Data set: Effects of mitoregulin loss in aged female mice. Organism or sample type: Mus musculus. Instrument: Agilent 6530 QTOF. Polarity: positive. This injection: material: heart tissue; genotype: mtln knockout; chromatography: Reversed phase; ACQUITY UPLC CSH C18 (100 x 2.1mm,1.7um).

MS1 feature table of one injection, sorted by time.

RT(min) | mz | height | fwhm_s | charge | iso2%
11.83 | 113.108 | 1.8e3 | 158 | - | -
11.87 | 1464.988 | 8.7e3 | 9 | 1 | 41
11.87 | 1488.987 | 6.0e3 | 7 | 1 | -
11.87 | 1538.999 | 2.9e3 | 9 | 1 | -
11.87 | 1447.958 | 1.7e3 | 10 | 1 | 48
11.88 | 502.320 | 1.9e3 | 52 | - | -
11.89 | 864.716 | 2.0e3 | 8 | - | -
11.89 | 788.640 | 1.9e3 | 6 | 1 | -
11.89 | 914.737 | 1.8e3 | 11 | 1 | -
11.90 | 807.573 | 5.4e3 | 9 | 1 | -
11.90 | 1503.986 | 3.5e3 | 6 | 1 | 42
11.90 | 786.602 | 2.8e3 | 9 | - | -
11.90 | 1563.948 | 2.4e3 | 9 | - | -
11.90 | 1542.447 | 1.8e3 | 7 | 1 | -
11.91 | 792.560 | 3.6e3 | 9 | - | -
11.91 | 1535.936 | 1.8e3 | 6 | 1 | 55
11.91 | 338.341 | 1.8e3 | 141 | 1 | -
11.91 | 832.588 | 1.7e3 | 11 | - | -
11.93 | 1541.948 | 6.1e3 | 6 | 1 | 53
11.93 | 940.742 | 2.6e3 | 14 | 1 | -
11.93 | 549.507 | 2.0e3 | 60 | - | -
11.94 | 892.722 | 8.3e3 | 7 | 1 | -
11.95 | 793.569 | 2.2e3 | 9 | - | -
11.96 | 760.765 | 3.1e3 | 6 | 1 | -
11.96 | 833.620 | 2.5e3 | 6 | - | -
11.96 | 755.655 | 2.0e3 | 6 | - | -
11.99 | 709.659 | 8.8e3 | 7 | 1 | 13
12.02 | 1545.971 | 2.0e3 | 14 | 1 | 86
12.03 | 966.757 | 1.1e4 | 8 | 1 | -
12.03 | 971.712 | 6.2e3 | 6 | 1 | 25
12.03 | 1565.011 | 3.9e3 | 10 | 1 | 51
12.03 | 722.648 | 2.4e3 | 14 | - | -
12.04 | 1541.020 | 1.3e4 | 9 | 1 | 52
12.04 | 1523.985 | 3.0e3 | 16 | 1 | 51
12.04 | 1036.833 | 2.8e3 | 6 | 1 | 34
12.04 | 987.685 | 2.8e3 | 6 | 1 | -
12.04 | 845.666 | 1.9e3 | 9 | 1 | -
12.07 | 1414.974 | 3.1e3 | 10 | 1 | 44
12.07 | 871.686 | 2.4e3 | 7 | 1 | 25
12.07 | 187.060 | 1.8e3 | 85 | - | -
